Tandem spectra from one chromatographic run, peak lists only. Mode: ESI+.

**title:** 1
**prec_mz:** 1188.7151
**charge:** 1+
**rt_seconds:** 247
174.1242 (3)
242.1868 (3)
288.1923 (3)
516.3270 (5)
560.3542 (18)
561.3580 (3)
596.3930 (5)
632.4136 (4)
657.4211 (3)
1152.6868 (5)
1169.6920 (3)
1170.7035 (23)
1171.7129 (5)
1188.7139 (100)

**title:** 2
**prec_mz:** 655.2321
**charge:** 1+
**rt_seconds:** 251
109.1013 (32)
322.1067 (3)
338.1028 (3)
366.0976 (100)
367.1009 (13)
400.0852 (4)
424.0852 (20)
425.0882 (3)
469.1067 (3)
487.1174 (8)
511.1174 (3)
529.1277 (6)
532.1794 (3)
550.1897 (8)

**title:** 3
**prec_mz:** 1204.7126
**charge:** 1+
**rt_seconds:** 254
174.1241 (4)
242.1870 (4)
244.1663 (3)
288.1919 (5)
516.3295 (3)
560.3540 (18)
596.3911 (5)
632.4130 (6)
1106.6885 (5)
1168.6869 (4)
1185.6908 (4)
1186.6981 (21)
1187.7047 (5)
1204.7103 (100)

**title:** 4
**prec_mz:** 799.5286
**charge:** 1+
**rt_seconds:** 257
129.1022 (49)
230.1500 (5)
242.1863 (12)
248.1605 (25)
269.1860 (57)
284.1969 (7)
340.2596 (11)
361.2447 (7)
368.2545 (100)
369.2580 (11)
432.2818 (14)
439.2916 (88)
440.2948 (11)
799.5286 (24)

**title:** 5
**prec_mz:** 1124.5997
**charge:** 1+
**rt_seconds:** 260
242.1863 (7)
288.1917 (7)
356.2539 (4)
516.3281 (5)
560.3544 (22)
776.4827 (7)
972.5946 (7)
990.6050 (36)
991.6072 (10)
1008.6165 (27)
1009.6190 (8)
1026.6260 (100)
1027.6290 (31)
1044.6377 (16)

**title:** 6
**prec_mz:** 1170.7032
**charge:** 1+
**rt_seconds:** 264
130.0979 (3)
145.0650 (3)
174.1241 (3)
288.1923 (3)
516.3287 (7)
560.3541 (18)
596.3905 (7)
622.4096 (4)
632.4138 (3)
660.4085 (9)
1134.6860 (7)
1152.6931 (17)
1153.6997 (6)
1170.7037 (100)

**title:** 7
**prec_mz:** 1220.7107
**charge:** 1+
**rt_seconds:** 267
174.1240 (5)
242.1864 (5)
288.1922 (5)
356.2553 (4)
516.3271 (5)
560.3542 (16)
561.3594 (4)
596.3922 (4)
632.4137 (6)
1104.6758 (4)
1122.6765 (5)
1202.6952 (14)
1203.6956 (4)
1220.7051 (100)

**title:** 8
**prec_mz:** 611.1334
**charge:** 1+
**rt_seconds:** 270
174.1238 (2)
242.1866 (3)
244.1662 (3)
288.1917 (4)
314.0638 (2)
332.0741 (83)
333.0783 (9)
334.0892 (3)
356.2544 (3)
378.0792 (4)
389.0955 (6)
435.1011 (100)
436.1046 (15)
611.1328 (4)

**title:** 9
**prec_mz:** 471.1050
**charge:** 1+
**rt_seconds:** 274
117.0910 (8)
151.9835 (58)
175.1329 (4)
292.0968 (11)
304.0970 (61)
305.0634 (5)
305.1013 (4)
316.0970 (15)
317.1048 (93)
318.1098 (15)
319.1204 (100)
320.1236 (12)
350.0848 (42)
351.0877 (5)

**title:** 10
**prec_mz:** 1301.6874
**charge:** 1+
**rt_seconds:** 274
174.1240 (55)
242.1863 (72)
244.1656 (29)
270.1809 (30)
288.1917 (87)
356.2547 (30)
560.3530 (32)
596.3912 (31)
1132.6711 (45)
1150.6781 (100)
1166.6696 (24)
1167.6786 (29)
1168.6885 (62)
1186.7002 (50)

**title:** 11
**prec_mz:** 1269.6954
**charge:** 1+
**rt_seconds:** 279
174.1240 (13)
242.1865 (26)
244.1656 (11)
288.1920 (27)
560.3541 (11)
756.4797 (67)
1100.6780 (49)
1117.6761 (16)
1118.6886 (100)
1119.6906 (25)
1135.6865 (12)
1136.6984 (40)
1152.6941 (11)
1154.7076 (14)

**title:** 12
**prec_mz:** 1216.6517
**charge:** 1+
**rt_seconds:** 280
174.1239 (10)
242.1864 (17)
244.1657 (14)
288.1919 (23)
516.3277 (9)
596.3898 (11)
756.4795 (9)
1082.6676 (16)
1100.6782 (45)
1101.6851 (12)
1118.6882 (100)
1119.6901 (22)
1136.6998 (29)
1137.7050 (9)

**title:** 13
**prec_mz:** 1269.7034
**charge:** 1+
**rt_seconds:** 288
174.1238 (11)
242.1865 (23)
288.1920 (23)
730.4653 (19)
1082.6671 (15)
1100.6781 (64)
1101.6801 (15)
1118.6887 (100)
1119.6925 (23)
1134.6833 (12)
1135.6851 (14)
1136.6982 (44)
1137.7017 (13)
1154.7086 (13)

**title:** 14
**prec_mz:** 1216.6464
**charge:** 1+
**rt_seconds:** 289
174.1239 (14)
242.1866 (23)
244.1656 (21)
288.1921 (27)
516.3292 (15)
560.3542 (12)
596.3925 (13)
622.4066 (23)
1082.6663 (28)
1100.6779 (55)
1117.6742 (15)
1118.6884 (100)
1119.6924 (25)
1136.6974 (36)

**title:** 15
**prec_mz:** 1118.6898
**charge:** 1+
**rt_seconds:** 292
362.3175 (4)
516.3284 (4)
622.4045 (4)
1014.6807 (7)
1020.6771 (2)
1038.6814 (6)
1056.6937 (17)
1057.6949 (5)
1074.7051 (49)
1075.7089 (13)
1082.6744 (10)
1100.6804 (26)
1101.6815 (8)
1118.6919 (100)

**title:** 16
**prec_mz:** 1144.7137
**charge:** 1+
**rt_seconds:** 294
560.3555 (5)
993.6228 (6)
1010.6315 (6)
1040.7000 (8)
1064.7028 (8)
1082.7089 (22)
1099.7076 (7)
1100.7192 (70)
1101.7231 (16)
1108.6913 (10)
1125.6974 (6)
1126.7001 (23)
1127.7026 (6)
1144.7115 (100)

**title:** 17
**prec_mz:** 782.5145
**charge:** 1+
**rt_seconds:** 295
224.2010 (2)
282.2541 (33)
283.2576 (3)
288.1921 (1)
298.2489 (4)
356.2549 (1)
380.3276 (1)
420.3589 (4)
447.1011 (1)
690.4597 (2)
702.4330 (1)
764.5064 (7)
765.5089 (1)
782.5164 (100)

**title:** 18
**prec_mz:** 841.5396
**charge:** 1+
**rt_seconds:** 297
126.0914 (23)
269.1860 (41)
272.1606 (13)
284.1969 (15)
290.1711 (23)
340.2597 (9)
355.2342 (15)
368.2545 (95)
369.2581 (9)
385.2445 (7)
439.2916 (100)
440.2946 (12)
456.2817 (6)
552.3754 (6)

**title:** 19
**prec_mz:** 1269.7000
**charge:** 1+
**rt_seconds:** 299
242.1864 (32)
288.1918 (34)
560.3541 (25)
702.4333 (41)
1100.6769 (100)
1101.6836 (23)
1117.6770 (38)
1118.6871 (85)
1119.6897 (20)
1134.6805 (21)
1135.6857 (38)
1136.6979 (57)
1152.6919 (33)
1153.6964 (32)

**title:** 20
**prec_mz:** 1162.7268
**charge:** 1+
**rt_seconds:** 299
268.2385 (24)
310.2855 (8)
366.3128 (7)
1057.7311 (7)
1081.7322 (9)
1099.7352 (25)
1100.7290 (20)
1117.7479 (73)
1118.7408 (71)
1119.7350 (12)
1126.7009 (10)
1143.7233 (13)
1144.7158 (21)
1162.7302 (100)

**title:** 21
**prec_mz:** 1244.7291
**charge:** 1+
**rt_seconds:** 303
1060.7065 (19)
1078.7153 (34)
1096.7241 (30)
1122.7034 (20)
1138.7358 (39)
1139.7399 (12)
1140.7151 (15)
1156.7456 (86)
1157.7542 (18)
1182.7247 (24)
1199.7231 (13)
1200.7361 (100)
1201.7378 (27)
1244.7269 (85)

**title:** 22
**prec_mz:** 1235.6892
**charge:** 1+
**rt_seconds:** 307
242.1865 (9)
288.1919 (11)
1066.6726 (11)
1083.6715 (7)
1084.6832 (100)
1085.6864 (24)
1100.6780 (21)
1101.6813 (28)
1102.6908 (14)
1118.6857 (8)
1119.6913 (10)
1136.6979 (10)
1137.7018 (14)
1138.7137 (8)

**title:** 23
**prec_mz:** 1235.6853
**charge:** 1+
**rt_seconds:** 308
242.1864 (15)
288.1918 (20)
1082.6669 (12)
1083.6691 (15)
1084.6829 (100)
1085.6865 (27)
1100.6770 (29)
1101.6812 (37)
1102.6873 (14)
1118.6877 (14)
1119.6907 (19)
1136.6976 (23)
1137.7018 (24)
1155.7134 (11)

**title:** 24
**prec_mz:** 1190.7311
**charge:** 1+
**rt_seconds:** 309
282.2543 (9)
294.2907 (5)
324.3020 (6)
738.5256 (6)
768.5365 (13)
842.5755 (5)
1092.6953 (8)
1128.7274 (12)
1146.7295 (51)
1147.7365 (10)
1154.6974 (7)
1171.7129 (9)
1172.7087 (15)
1190.7203 (100)

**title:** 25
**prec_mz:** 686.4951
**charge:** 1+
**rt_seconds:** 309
226.2166 (2)
265.2274 (3)
282.2539 (52)
283.2574 (14)
386.3528 (1)
404.3635 (28)
405.3668 (15)
650.4744 (2)
651.4774 (2)
668.4845 (28)
669.4880 (30)
670.4910 (4)
686.4951 (100)

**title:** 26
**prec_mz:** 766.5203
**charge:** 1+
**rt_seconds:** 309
273.1121 (1)
280.2385 (3)
281.2418 (2)
282.2540 (21)
283.2573 (2)
291.1225 (2)
402.3482 (2)
403.3513 (3)
404.3636 (12)
405.3671 (2)
747.4976 (4)
748.5096 (21)
749.5147 (5)
766.5204 (100)

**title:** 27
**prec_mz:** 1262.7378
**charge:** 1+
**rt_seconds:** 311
282.2543 (37)
1114.7384 (11)
1122.7007 (10)
1138.7286 (9)
1156.7452 (26)
1174.7555 (42)
1175.7570 (12)
1182.7253 (8)
1200.7341 (28)
1201.7394 (10)
1218.7465 (81)
1219.7499 (23)
1244.7235 (18)
1262.7365 (100)

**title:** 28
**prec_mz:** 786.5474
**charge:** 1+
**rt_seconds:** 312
282.2540 (27)
404.3636 (18)
626.4741 (6)
648.4948 (7)
666.5054 (10)
684.5164 (4)
688.5262 (8)
706.5368 (17)
707.5400 (5)
724.5473 (3)
750.5264 (3)
768.5370 (22)
769.5406 (6)
786.5478 (100)

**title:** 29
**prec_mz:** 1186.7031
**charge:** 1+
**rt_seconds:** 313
560.3543 (18)
561.3572 (4)
596.3911 (7)
614.4014 (5)
632.4119 (17)
660.4068 (16)
848.5280 (8)
1070.6656 (5)
1088.6757 (5)
1150.6774 (5)
1154.7086 (21)
1155.7130 (4)
1168.6892 (18)
1186.7064 (100)

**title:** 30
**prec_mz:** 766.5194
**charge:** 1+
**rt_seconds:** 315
226.2168 (1)
265.2273 (2)
282.2540 (24)
283.2573 (3)
291.1226 (2)
404.3636 (14)
405.3673 (2)
420.3585 (7)
421.3619 (9)
422.3651 (2)
730.4977 (1)
748.5096 (17)
749.5116 (3)
766.5193 (100)

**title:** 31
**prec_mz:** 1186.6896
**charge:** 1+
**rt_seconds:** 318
560.3541 (14)
596.3917 (5)
632.4116 (12)
660.4064 (10)
1020.6752 (5)
1080.6926 (9)
1082.6732 (5)
1098.7035 (14)
1124.6759 (6)
1142.6873 (15)
1150.6766 (5)
1154.7069 (12)
1168.6914 (17)
1186.7004 (100)

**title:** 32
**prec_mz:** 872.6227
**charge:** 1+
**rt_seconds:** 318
282.2540 (99)
283.2574 (10)
404.3636 (48)
405.3671 (8)
648.4946 (14)
666.5051 (10)
768.5363 (8)
810.5478 (21)
818.5898 (7)
828.5583 (51)
829.5617 (16)
854.5351 (12)
854.6091 (23)
872.6197 (100)

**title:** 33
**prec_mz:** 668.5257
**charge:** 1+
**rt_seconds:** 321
123.0805 (1)
226.2164 (2)
265.2279 (3)
282.2541 (51)
283.2578 (8)
386.3531 (2)
404.3637 (36)
405.3669 (7)
406.3692 (1)
632.4993 (1)
649.4990 (4)
650.5127 (29)
651.5183 (5)
668.5280 (100)

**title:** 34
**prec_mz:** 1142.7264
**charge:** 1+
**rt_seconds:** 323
282.2541 (6)
1038.7200 (10)
1044.7164 (5)
1062.7025 (10)
1080.7054 (25)
1081.7085 (7)
1088.6962 (6)
1097.7288 (6)
1098.7361 (81)
1099.7386 (25)
1106.6927 (13)
1124.7020 (26)
1125.7014 (7)
1142.7206 (100)

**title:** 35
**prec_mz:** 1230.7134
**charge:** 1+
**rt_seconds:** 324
1064.6991 (11)
1090.6772 (9)
1106.7089 (13)
1108.6864 (10)
1124.7217 (28)
1132.6703 (13)
1142.7306 (53)
1143.7302 (10)
1150.6935 (12)
1168.7097 (30)
1186.7202 (80)
1187.7247 (22)
1212.7014 (21)
1230.7100 (100)

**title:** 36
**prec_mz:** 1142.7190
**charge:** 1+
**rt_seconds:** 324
282.2542 (5)
1038.7164 (10)
1044.7021 (5)
1062.6990 (14)
1080.7078 (33)
1081.7070 (7)
1088.6968 (7)
1098.7314 (82)
1099.7321 (21)
1106.6848 (14)
1107.6868 (5)
1124.6985 (31)
1125.6991 (9)
1142.7151 (100)

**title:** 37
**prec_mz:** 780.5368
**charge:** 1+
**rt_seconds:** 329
226.2166 (1)
265.2275 (1)
279.1227 (1)
282.2540 (20)
283.2574 (1)
305.1383 (2)
323.1490 (1)
404.3636 (15)
405.3668 (2)
744.5148 (1)
748.5103 (1)
762.5264 (19)
763.5295 (4)
780.5371 (100)

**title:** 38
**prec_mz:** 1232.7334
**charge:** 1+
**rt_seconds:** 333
390.3481 (14)
1066.7151 (13)
1098.6608 (15)
1116.6707 (17)
1126.7362 (32)
1134.6847 (35)
1135.6871 (15)
1144.7463 (39)
1152.7023 (22)
1170.7250 (42)
1188.7356 (82)
1189.7410 (21)
1214.7145 (33)
1232.7256 (100)

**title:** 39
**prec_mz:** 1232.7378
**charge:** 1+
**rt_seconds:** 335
560.3541 (19)
1098.6599 (26)
1116.6733 (29)
1126.7340 (28)
1134.6849 (54)
1135.6879 (21)
1144.7490 (36)
1152.7034 (25)
1170.7260 (38)
1187.7286 (19)
1188.7366 (77)
1189.7391 (17)
1214.7146 (26)
1232.7256 (100)

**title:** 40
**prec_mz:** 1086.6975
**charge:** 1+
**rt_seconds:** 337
282.2539 (37)
404.3636 (18)
726.5261 (7)
982.6938 (8)
1006.6566 (11)
1024.6777 (30)
1025.6747 (7)
1032.6715 (8)
1042.7081 (65)
1043.7148 (19)
1050.6467 (11)
1068.6653 (25)
1069.6672 (9)
1086.6941 (100)

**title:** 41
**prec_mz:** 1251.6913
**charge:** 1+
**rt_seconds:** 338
242.1864 (4)
288.1917 (5)
560.3538 (2)
596.3903 (2)
1082.6672 (12)
1083.6708 (4)
1100.6780 (100)
1101.6809 (28)
1118.6879 (15)
1119.6924 (4)
1134.6830 (2)
1135.6862 (3)
1136.6985 (7)
1154.7091 (6)

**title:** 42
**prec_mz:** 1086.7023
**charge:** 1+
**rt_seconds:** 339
282.2541 (31)
404.3636 (12)
982.6941 (7)
1006.6693 (7)
1024.6917 (16)
1032.6676 (6)
1041.7034 (14)
1042.7106 (49)
1043.7104 (14)
1050.6505 (6)
1067.6750 (15)
1068.6744 (22)
1069.6748 (7)
1086.6920 (100)

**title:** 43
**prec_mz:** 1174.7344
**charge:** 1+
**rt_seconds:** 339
170.1288 (82)
282.2540 (42)
378.3125 (9)
418.3795 (16)
1068.7734 (12)
1094.7162 (15)
1112.7312 (36)
1113.7335 (9)
1130.7529 (63)
1131.7483 (16)
1138.7085 (16)
1156.7157 (35)
1157.7180 (10)
1174.7437 (100)

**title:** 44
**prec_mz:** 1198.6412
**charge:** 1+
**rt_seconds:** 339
174.1238 (4)
242.1864 (7)
244.1656 (6)
288.1918 (10)
578.3799 (5)
596.3907 (7)
622.4068 (5)
1064.6571 (4)
1082.6676 (17)
1083.6713 (6)
1100.6777 (100)
1101.6810 (32)
1118.6885 (23)
1119.6915 (7)

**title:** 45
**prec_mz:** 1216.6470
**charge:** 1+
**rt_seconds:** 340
242.1863 (10)
244.1654 (6)
288.1918 (12)
560.3541 (18)
596.3909 (7)
776.4837 (8)
1064.6569 (11)
1082.6670 (48)
1083.6710 (14)
1100.6775 (36)
1101.6807 (11)
1118.6881 (100)
1119.6910 (28)
1136.6979 (22)

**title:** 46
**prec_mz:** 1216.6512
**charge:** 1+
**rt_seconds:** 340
242.1864 (11)
244.1655 (6)
288.1918 (12)
516.3279 (7)
560.3542 (18)
776.4839 (7)
1064.6558 (9)
1082.6669 (49)
1083.6713 (11)
1100.6771 (37)
1101.6814 (8)
1118.6884 (100)
1119.6914 (24)
1136.6985 (21)

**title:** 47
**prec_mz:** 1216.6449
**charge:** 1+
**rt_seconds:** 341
174.1238 (7)
242.1863 (12)
288.1917 (13)
560.3540 (20)
622.4068 (8)
776.4847 (8)
1064.6560 (11)
1082.6667 (49)
1083.6710 (14)
1100.6772 (40)
1101.6804 (12)
1118.6884 (100)
1119.6913 (28)
1136.7003 (22)

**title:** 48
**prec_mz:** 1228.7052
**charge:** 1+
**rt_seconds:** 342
282.2539 (37)
1044.6915 (21)
1062.6931 (23)
1106.6887 (21)
1121.7288 (27)
1122.7240 (50)
1139.7408 (37)
1140.7317 (64)
1165.7198 (27)
1166.7169 (60)
1183.7302 (52)
1184.7189 (87)
1210.7068 (44)
1228.7125 (100)

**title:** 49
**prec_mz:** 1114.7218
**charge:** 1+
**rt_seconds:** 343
282.2540 (38)
404.3636 (22)
724.5110 (8)
742.5214 (7)
768.5007 (10)
1010.7223 (9)
1034.7212 (10)
1052.7280 (25)
1069.7328 (14)
1070.7418 (74)
1071.7456 (18)
1078.7133 (12)
1096.7202 (23)
1114.7319 (100)

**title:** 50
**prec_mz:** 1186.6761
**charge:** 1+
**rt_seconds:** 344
344.3063 (14)
1020.6721 (16)
1044.6752 (16)
1062.6833 (43)
1080.6940 (90)
1081.6962 (21)
1098.7039 (52)
1106.6685 (31)
1124.6801 (69)
1125.6837 (17)
1142.6816 (74)
1143.6904 (17)
1168.6603 (26)
1186.6747 (100)

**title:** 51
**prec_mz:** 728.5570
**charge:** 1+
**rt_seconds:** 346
121.1012 (1)
355.3108 (2)
372.3375 (39)
373.3408 (5)
386.3528 (2)
390.3477 (1)
446.3741 (1)
512.4210 (1)
710.5472 (6)
711.5503 (2)
728.5578 (100)

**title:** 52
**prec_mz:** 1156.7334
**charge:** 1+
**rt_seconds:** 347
560.3542 (10)
561.3577 (10)
632.4118 (16)
633.4152 (18)
660.4067 (22)
661.4098 (28)
1062.7202 (11)
1080.7300 (25)
1094.7218 (11)
1112.7389 (27)
1124.7192 (21)
1137.7019 (43)
1138.7054 (45)
1156.7167 (100)

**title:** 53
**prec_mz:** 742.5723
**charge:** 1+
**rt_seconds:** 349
121.1011 (1)
355.3106 (1)
369.3264 (2)
386.3529 (36)
387.3562 (4)
460.3896 (2)
526.4356 (1)
544.4477 (1)
724.5623 (2)
742.5730 (100)

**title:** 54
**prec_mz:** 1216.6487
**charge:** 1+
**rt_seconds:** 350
560.3540 (23)
1064.6561 (9)
1082.6666 (39)
1083.6702 (11)
1100.6770 (31)
1101.6804 (9)
1109.7284 (9)
1118.6879 (100)
1119.6907 (30)
1127.7379 (11)
1136.6993 (14)
1153.7174 (10)
1171.7278 (18)
1172.7305 (11)

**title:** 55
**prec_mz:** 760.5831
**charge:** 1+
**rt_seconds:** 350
121.1012 (2)
355.3108 (1)
369.3266 (3)
386.3531 (36)
387.3563 (4)
404.3636 (2)
460.3901 (1)
544.4470 (1)
616.4689 (2)
742.5729 (5)
743.5764 (1)
760.5839 (100)

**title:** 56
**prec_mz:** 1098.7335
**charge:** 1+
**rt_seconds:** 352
282.2541 (44)
404.3634 (20)
726.5267 (10)
734.4943 (8)
940.6884 (5)
994.7316 (10)
1000.7018 (5)
1036.7301 (21)
1044.7119 (11)
1054.7473 (80)
1055.7512 (22)
1062.6969 (9)
1080.7144 (20)
1098.7406 (100)

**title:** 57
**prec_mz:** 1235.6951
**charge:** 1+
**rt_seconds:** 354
242.1862 (5)
244.1656 (3)
288.1917 (6)
818.5312 (4)
1048.6616 (2)
1066.6722 (18)
1067.6754 (5)
1084.6836 (100)
1085.6862 (29)
1102.6927 (11)
1103.6959 (3)
1119.6910 (2)
1120.7025 (6)
1138.7142 (5)

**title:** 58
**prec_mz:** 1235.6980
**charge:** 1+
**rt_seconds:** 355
242.1862 (4)
244.1655 (2)
288.1917 (6)
516.3276 (2)
818.5311 (4)
1048.6620 (3)
1066.6724 (19)
1067.6754 (6)
1084.6836 (100)
1085.6860 (34)
1102.6929 (11)
1103.6960 (4)
1120.7029 (6)
1138.7144 (5)

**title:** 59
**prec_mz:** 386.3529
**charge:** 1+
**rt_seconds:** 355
105.0699 (39)
121.0649 (4)
386.3531 (100)

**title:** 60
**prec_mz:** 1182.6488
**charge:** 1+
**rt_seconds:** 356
174.1237 (5)
242.1862 (10)
244.1655 (6)
288.1917 (12)
356.2542 (5)
596.3906 (6)
818.5311 (8)
1048.6620 (6)
1066.6721 (32)
1067.6752 (11)
1084.6831 (100)
1085.6858 (34)
1102.6931 (24)
1103.6964 (7)

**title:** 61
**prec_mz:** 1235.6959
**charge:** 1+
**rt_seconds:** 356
242.1863 (4)
244.1656 (3)
288.1918 (5)
516.3281 (2)
818.5315 (4)
1048.6617 (3)
1066.6726 (18)
1067.6755 (5)
1084.6837 (100)
1085.6865 (28)
1102.6931 (13)
1103.6968 (3)
1120.7032 (6)
1138.7146 (6)

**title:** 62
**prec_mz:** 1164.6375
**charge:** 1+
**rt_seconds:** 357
174.1237 (3)
242.1864 (3)
288.1918 (3)
446.2863 (3)
818.5320 (15)
819.5350 (3)
988.6262 (7)
1048.6625 (10)
1049.6654 (3)
1066.6729 (100)
1067.6761 (33)
1084.6831 (7)

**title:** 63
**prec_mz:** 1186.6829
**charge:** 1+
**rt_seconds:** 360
1002.6622 (18)
1020.6734 (23)
1038.6846 (15)
1062.6825 (31)
1064.6625 (22)
1080.6941 (67)
1087.6938 (20)
1098.7046 (51)
1106.6725 (25)
1124.6812 (68)
1142.6871 (76)
1143.6948 (19)
1168.6666 (38)
1186.6771 (100)

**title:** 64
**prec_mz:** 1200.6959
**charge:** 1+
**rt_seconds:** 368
560.3543 (22)
818.5317 (38)
854.5526 (22)
1066.6730 (26)
1084.6831 (31)
1094.7101 (29)
1102.6935 (100)
1103.6967 (33)
1112.7202 (26)
1120.6960 (19)
1138.6998 (30)
1156.7102 (43)
1182.6890 (20)
1200.7000 (55)

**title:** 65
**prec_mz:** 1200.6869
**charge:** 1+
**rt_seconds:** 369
560.3541 (20)
818.5317 (36)
854.5523 (20)
1066.6720 (23)
1084.6823 (29)
1094.7096 (17)
1102.6935 (100)
1103.6964 (28)
1112.7195 (12)
1120.6978 (13)
1138.6992 (16)
1156.7101 (23)
1182.6893 (10)
1200.6992 (29)

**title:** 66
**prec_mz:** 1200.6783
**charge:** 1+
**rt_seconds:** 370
560.3542 (19)
818.5315 (35)
819.5350 (8)
854.5524 (21)
1066.6724 (24)
1067.6757 (8)
1084.6824 (32)
1085.6853 (10)
1102.6935 (100)
1103.6965 (29)
1112.7198 (8)
1120.6995 (12)
1138.6990 (9)
1156.7100 (14)

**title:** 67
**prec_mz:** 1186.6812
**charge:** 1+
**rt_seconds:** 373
344.3063 (16)
1002.6619 (18)
1020.6738 (18)
1062.6841 (17)
1080.6946 (45)
1098.7047 (49)
1099.7094 (14)
1124.6791 (54)
1125.6852 (13)
1142.6879 (80)
1143.6953 (24)
1168.6698 (46)
1169.6702 (15)
1186.6779 (100)

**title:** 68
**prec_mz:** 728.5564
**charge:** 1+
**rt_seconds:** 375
121.1011 (1)
355.3107 (3)
372.3372 (44)
373.3405 (6)
386.3527 (1)
446.3739 (1)
512.4206 (1)
710.5466 (5)
711.5502 (2)
728.5572 (100)

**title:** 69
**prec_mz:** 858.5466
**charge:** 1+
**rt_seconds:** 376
130.0863 (4)
324.1441 (5)
355.3109 (4)
372.3374 (21)
512.4210 (23)
614.4528 (4)
656.4634 (5)
674.4742 (19)
754.5363 (15)
755.5400 (4)
796.5475 (7)
814.5579 (100)
815.5610 (28)
858.5472 (51)

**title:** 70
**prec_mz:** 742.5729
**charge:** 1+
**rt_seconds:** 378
121.1012 (1)
355.3107 (2)
369.3264 (2)
386.3529 (39)
387.3562 (5)
460.3897 (2)
724.5622 (3)
742.5729 (100)

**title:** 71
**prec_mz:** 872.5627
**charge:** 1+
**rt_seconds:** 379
369.3264 (3)
386.3528 (21)
526.4365 (23)
527.4398 (4)
628.4682 (4)
670.4787 (5)
688.4896 (21)
689.4929 (4)
768.5519 (14)
769.5549 (4)
810.5622 (8)
828.5732 (100)
829.5763 (29)
872.5627 (38)

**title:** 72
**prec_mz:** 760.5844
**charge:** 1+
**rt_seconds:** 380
121.1011 (2)
330.3151 (1)
355.3107 (2)
369.3263 (4)
386.3528 (43)
387.3561 (5)
460.3898 (2)
616.4681 (2)
742.5727 (7)
743.5757 (2)
760.5833 (100)

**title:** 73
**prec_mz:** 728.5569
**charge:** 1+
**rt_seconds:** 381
121.1012 (1)
355.3107 (3)
372.3374 (43)
373.3407 (5)
386.3528 (2)
446.3742 (1)
512.4210 (1)
710.5469 (6)
711.5507 (1)
728.5576 (100)

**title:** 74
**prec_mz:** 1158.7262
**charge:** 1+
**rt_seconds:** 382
1077.7383 (23)
1078.7266 (24)
1095.7493 (51)
1096.7378 (59)
1097.7330 (12)
1113.7596 (81)
1114.7505 (89)
1115.7452 (16)
1121.7274 (18)
1122.7147 (23)
1139.7389 (36)
1140.7286 (44)
1141.7218 (10)
1158.7402 (100)

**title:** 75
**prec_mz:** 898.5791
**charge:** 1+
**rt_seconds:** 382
386.3530 (18)
552.4523 (20)
553.4552 (3)
628.4690 (3)
670.4788 (4)
688.4897 (19)
689.4930 (4)
794.5679 (13)
795.5710 (4)
812.5788 (3)
836.5787 (5)
854.5890 (100)
855.5920 (28)
898.5789 (39)

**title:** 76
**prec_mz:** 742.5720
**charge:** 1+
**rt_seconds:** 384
121.1011 (1)
355.3107 (1)
369.3264 (2)
386.3529 (37)
387.3563 (4)
460.3898 (2)
724.5624 (3)
742.5729 (100)

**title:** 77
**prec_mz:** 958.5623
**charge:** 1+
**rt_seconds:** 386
386.3529 (56)
526.4366 (51)
652.4685 (15)
712.4894 (28)
730.5002 (18)
792.5521 (32)
810.5627 (40)
811.5661 (13)
852.5731 (97)
853.5760 (29)
870.5836 (100)
871.5869 (32)
896.5620 (24)
914.5732 (38)

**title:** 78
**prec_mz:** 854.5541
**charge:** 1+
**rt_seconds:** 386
386.3530 (26)
387.3566 (3)
412.3689 (4)
526.4366 (25)
527.4399 (5)
610.4579 (9)
652.4680 (4)
670.4791 (28)
671.4823 (7)
750.5417 (24)
751.5460 (7)
810.5628 (100)
811.5662 (30)
854.5524 (34)

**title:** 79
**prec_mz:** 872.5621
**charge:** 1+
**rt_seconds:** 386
369.3264 (3)
386.3529 (18)
526.4365 (20)
527.4397 (3)
628.4681 (3)
670.4788 (4)
688.4896 (19)
689.4935 (3)
768.5519 (14)
786.5624 (3)
810.5621 (7)
828.5731 (100)
829.5761 (24)
872.5626 (37)

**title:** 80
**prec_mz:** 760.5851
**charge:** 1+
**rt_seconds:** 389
121.1012 (2)
130.0861 (1)
324.1447 (1)
355.3109 (1)
369.3264 (3)
386.3530 (39)
387.3566 (5)
460.3899 (2)
526.4355 (1)
544.4502 (1)
616.4689 (2)
742.5740 (7)
743.5800 (1)
760.5837 (100)

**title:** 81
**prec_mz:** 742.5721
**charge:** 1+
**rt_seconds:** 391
121.1011 (1)
355.3107 (1)
369.3264 (2)
386.3530 (35)
387.3563 (4)
460.3898 (2)
724.5624 (3)
742.5730 (100)

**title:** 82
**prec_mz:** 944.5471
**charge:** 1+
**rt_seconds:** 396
355.3109 (7)
372.3375 (57)
512.4213 (40)
656.4637 (20)
716.4848 (31)
736.5260 (9)
796.5474 (63)
797.5507 (16)
840.5369 (24)
856.5683 (100)
857.5713 (25)
900.5577 (57)
901.5615 (15)
944.5479 (34)

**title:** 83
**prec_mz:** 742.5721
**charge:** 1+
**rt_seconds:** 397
121.1011 (1)
355.3107 (1)
369.3264 (2)
386.3528 (37)
387.3561 (4)
460.3896 (2)
724.5624 (3)
742.5728 (100)

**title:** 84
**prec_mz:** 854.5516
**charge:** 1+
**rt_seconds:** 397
369.3265 (3)
386.3530 (29)
387.3563 (3)
526.4366 (27)
527.4398 (5)
610.4579 (9)
652.4686 (4)
670.4790 (29)
671.4822 (7)
750.5416 (25)
751.5448 (7)
810.5629 (100)
811.5659 (31)
854.5522 (32)

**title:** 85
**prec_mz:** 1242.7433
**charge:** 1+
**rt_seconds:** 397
386.3531 (14)
1076.7357 (19)
1118.7468 (32)
1136.7563 (73)
1137.7593 (18)
1154.7668 (68)
1155.7688 (18)
1162.7352 (24)
1180.7465 (67)
1181.7509 (19)
1198.7573 (100)
1199.7595 (28)
1224.7368 (36)
1242.7462 (90)

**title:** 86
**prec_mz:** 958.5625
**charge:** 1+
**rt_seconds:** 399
386.3530 (45)
526.4367 (38)
670.4791 (18)
730.5004 (35)
731.5036 (8)
750.5414 (7)
810.5627 (60)
811.5660 (16)
854.5524 (18)
870.5839 (100)
871.5869 (28)
914.5734 (46)
915.5767 (14)
958.5632 (23)

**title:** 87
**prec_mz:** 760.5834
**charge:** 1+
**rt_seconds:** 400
121.1012 (1)
355.3108 (2)
369.3264 (3)
386.3529 (41)
387.3562 (5)
460.3897 (2)
544.4467 (1)
616.4683 (2)
742.5728 (8)
743.5761 (2)
760.5835 (100)

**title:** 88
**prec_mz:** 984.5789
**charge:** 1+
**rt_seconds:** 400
386.3531 (39)
552.4525 (34)
553.4556 (7)
670.4795 (15)
730.5004 (34)
731.5038 (8)
836.5784 (47)
837.5814 (14)
880.5685 (13)
896.5998 (100)
897.6027 (32)
940.5894 (50)
941.5929 (17)
984.5794 (21)

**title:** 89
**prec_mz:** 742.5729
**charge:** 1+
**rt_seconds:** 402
121.1012 (1)
355.3108 (1)
369.3264 (2)
386.3530 (35)
387.3563 (4)
460.3899 (2)
724.5626 (3)
725.5654 (1)
742.5731 (100)

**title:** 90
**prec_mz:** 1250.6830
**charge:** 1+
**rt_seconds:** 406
504.3069 (61)
507.3178 (27)
596.2316 (23)
618.3864 (20)
709.3155 (35)
790.4346 (24)
892.4159 (43)
910.4261 (67)
942.6385 (20)
998.6646 (39)
1084.7014 (85)
1085.7043 (21)
1102.7124 (100)
1103.7142 (27)

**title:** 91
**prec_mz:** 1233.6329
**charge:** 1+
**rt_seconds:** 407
456.1727 (32)
504.3072 (100)
507.3179 (57)
596.2316 (61)
709.3156 (49)
790.4348 (27)
892.4161 (55)
910.4266 (61)
1126.7526 (38)
1144.7640 (36)
1170.7428 (37)
1188.7539 (60)
1189.7573 (24)
1214.7314 (27)

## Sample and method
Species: Streptomyces sp.
Instrument: Q Exactive
Study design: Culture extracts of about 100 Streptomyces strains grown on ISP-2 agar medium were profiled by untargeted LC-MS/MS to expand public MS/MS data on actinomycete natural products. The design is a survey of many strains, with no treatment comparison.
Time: 14 days
Extract: methanol
Method: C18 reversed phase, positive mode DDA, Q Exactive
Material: culture extract
Medium: ISP-2 agar
Title: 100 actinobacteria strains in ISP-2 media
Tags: Streptomyces, Natural Products, Actinobacteria
MassIVE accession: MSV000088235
